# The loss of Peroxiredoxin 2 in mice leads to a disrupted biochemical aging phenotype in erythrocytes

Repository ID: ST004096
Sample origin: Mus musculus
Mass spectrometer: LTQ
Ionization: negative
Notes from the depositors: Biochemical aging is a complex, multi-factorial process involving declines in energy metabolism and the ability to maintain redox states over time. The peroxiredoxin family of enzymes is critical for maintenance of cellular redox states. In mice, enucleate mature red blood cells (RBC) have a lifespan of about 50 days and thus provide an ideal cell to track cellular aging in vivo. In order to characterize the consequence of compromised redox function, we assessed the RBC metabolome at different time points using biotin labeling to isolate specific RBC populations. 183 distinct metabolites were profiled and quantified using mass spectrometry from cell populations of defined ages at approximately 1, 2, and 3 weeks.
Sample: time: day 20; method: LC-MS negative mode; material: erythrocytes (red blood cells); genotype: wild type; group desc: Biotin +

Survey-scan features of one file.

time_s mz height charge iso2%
307 336.2 4.0e3 - -
307 374.5 2.4e3 - -
307 493.1 2.4e3 - -
307 463.1 2.4e3 - -
307 822.3 2.1e3 - -
307 309.1 2.1e3 - -
307 858.2 2.0e3 - -
307 698.4 1.7e3 1 -
307 396.4 1.6e3 - -
307 729.2 1.4e3 - -
307 845.2 1.4e3 - -
307 722.4 1.3e3 - -
307 584.1 1.2e3 - -
307 480.7 1.2e3 - -
307 391.7 1.1e3 - -
307 792.0 1.0e3 - -
307 375.0 3.8e3 - -
307 326.3 2.5e3 - -
307 391.0 2.1e3 - -
307 808.1 1.8e3 - -
307 110.2 1.6e3 - -
307 529.3 1.2e3 - -
307 502.1 1.2e3 - -
307 579.1 1.1e3 - -
307 819.1 9.6e2 - -
307 422.2 9.2e2 - -
308 353.3 1.2e4 1 -
308 310.3 1.1e4 - -
308 418.5 3.6e3 1 -
308 461.3 1.8e3 - -
308 446.1 1.5e3 - -
308 524.4 1.3e3 - -
308 273.3 4.3e3 - -
308 847.5 3.0e3 - -
308 394.4 2.7e3 - -
308 960.1 1.4e3 - -
308 875.1 1.3e3 - -
308 540.2 1.1e3 - -
308 723.9 1.0e3 - -
309 263.2 6.9e3 - -
309 389.4 6.0e3 1 -
309 365.2 3.8e3 - -
309 712.3 3.7e3 1 -
309 501.4 3.4e3 - -
309 366.5 2.1e3 - -
309 849.1 1.9e3 - -
309 384.3 1.8e3 - -
309 659.9 1.8e3 - -
309 546.2 1.6e3 - -
309 371.8 2.5e3 - -
309 397.1 2.5e3 - -
309 502.6 1.9e3 - -
309 538.9 1.5e3 - -
310 301.2 8.3e3 - -
310 174.1 3.1e3 - -
310 432.2 2.7e3 - -
310 473.0 1.4e3 - -
310 584.4 1.4e3 - -
310 424.2 5.1e3 - -
310 425.3 3.1e3 - -
310 658.2 2.2e3 - -
310 846.0 1.6e3 - -
310 823.1 1.0e3 - -
310 378.6 1.2e4 - -
310 265.3 9.9e3 - -
310 291.2 9.0e3 - -
310 178.2 3.4e3 - -
310 352.6 3.3e3 - -
310 876.4 2.9e3 1 -
310 656.2 2.8e3 - -
310 887.1 1.4e3 - -
310 508.3 1.2e3 - -
310 749.5 1.2e3 - -
311 379.4 5.8e3 - -
311 359.5 4.5e3 - -
311 756.2 4.5e3 - -
311 474.3 3.8e3 - -
311 118.2 2.9e3 - -
311 490.4 2.5e3 - -
311 469.3 1.7e3 - -
311 561.4 1.5e3 - -
311 568.0 1.1e3 - -
311 521.3 1.1e3 - -
311 697.4 9.8e2 - -
311 355.2 8.7e3 - -
311 486.4 3.6e3 - -
311 288.2 3.0e3 - -
311 541.5 1.4e3 - -
311 750.4 1.3e3 - -
311 885.0 1.2e3 - -
311 550.4 9.5e2 - -
312 126.2 2.6e3 - -
312 793.6 2.2e3 - -
312 458.5 2.0e3 - -
312 336.3 1.9e3 - -
312 507.5 1.5e3 - -
312 740.6 1.2e3 - -
312 570.7 1.2e3 - -
312 320.5 7.9e3 - -
312 460.5 5.9e3 - -
312 324.7 3.5e3 - -
312 848.0 3.4e3 - -
312 640.3 2.6e3 - -
312 246.2 1.8e3 - -
312 234.2 1.5e3 - -
312 871.3 1.3e3 - -
312 861.9 1.2e3 - -
312 520.4 1.1e3 - -
313 463.7 1.2e4 - -
313 404.2 1.2e4 1 -
313 221.3 6.7e3 - -
313 770.1 5.2e3 - -
313 114.2 3.8e3 - -
313 462.8 3.7e3 - -
313 809.0 3.1e3 - -
313 287.2 3.1e3 - -
313 465.7 2.6e3 - -
313 240.2 2.5e3 - -
313 678.0 1.9e3 - -
313 498.7 1.5e3 - -
313 505.8 1.5e3 - -
313 878.0 1.3e3 - -
313 823.6 1.3e3 - -
313 734.5 1.2e3 - -
313 623.3 9.4e2 - -
313 122.4 8.7e3 - -
313 424.8 7.5e3 - -
313 413.3 5.1e3 - -
313 264.2 4.9e3 - -
313 393.2 4.1e3 - -
313 245.0 3.6e3 - -
313 376.3 2.9e3 - -
313 302.3 2.6e3 - -
313 783.3 1.9e3 - -
313 664.1 1.4e3 1 -
313 421.2 1.3e3 - -
313 668.3 1.2e3 - -
313 772.4 1.1e3 - -
313 729.4 1.0e3 - -
313 476.6 6.7e3 - -
313 146.1 5.4e3 - -
313 530.3 5.2e3 - -
313 386.2 3.4e3 - -
313 300.5 3.1e3 - -
313 427.0 2.9e3 - -
313 492.2 1.7e3 - -
314 235.3 9.1e3 - -
314 314.3 7.9e3 - -
314 644.2 7.3e3 - -
314 518.5 5.1e3 1 -
314 377.3 4.8e3 - -
314 371.3 3.9e3 - -
314 570.2 2.7e3 - -
314 491.3 2.3e3 - -
314 554.9 2.1e3 - -
314 422.0 1.9e3 - -
314 748.4 1.8e3 - -
314 336.5 1.6e3 - -
314 322.5 1.2e4 - -
314 295.3 1.2e4 - -
314 369.3 8.1e3 - -
314 511.3 4.6e3 - -
314 515.3 4.1e3 1 -
314 433.4 3.7e3 - -
314 236.3 3.3e3 - -
314 499.7 2.0e3 - -
314 581.5 1.9e3 - -
314 216.1 1.8e3 - -
314 625.2 1.6e3 - -
314 509.8 1.5e3 - -
315 268.7 1.0e4 - -
315 289.1 9.0e3 - -
315 270.3 8.5e3 - -
315 442.6 8.4e3 - -
315 411.3 5.9e3 - -
315 448.5 5.4e3 - -
315 483.2 3.6e3 - -
315 467.4 3.3e3 - -
315 795.2 2.7e3 1 -
315 654.2 2.0e3 - -
315 453.3 1.2e4 - -
315 417.3 1.1e4 - -
315 488.4 1.0e4 1 -
315 454.4 9.3e3 - -
315 401.2 7.7e3 - -
315 791.7 7.0e3 - -
315 478.0 5.7e3 - -
315 770.6 5.4e3 - -
315 290.2 5.2e3 - -
315 761.5 3.3e3 - -
315 556.4 3.0e3 - -
315 756.8 2.6e3 - -
315 822.2 2.4e3 - -
315 858.6 2.3e3 - -
315 497.2 2.2e3 - -
315 505.2 2.1e3 - -
315 480.3 2.1e3 - -
315 873.9 2.1e3 - -
315 498.5 1.9e3 - -
315 523.2 1.8e3 - -
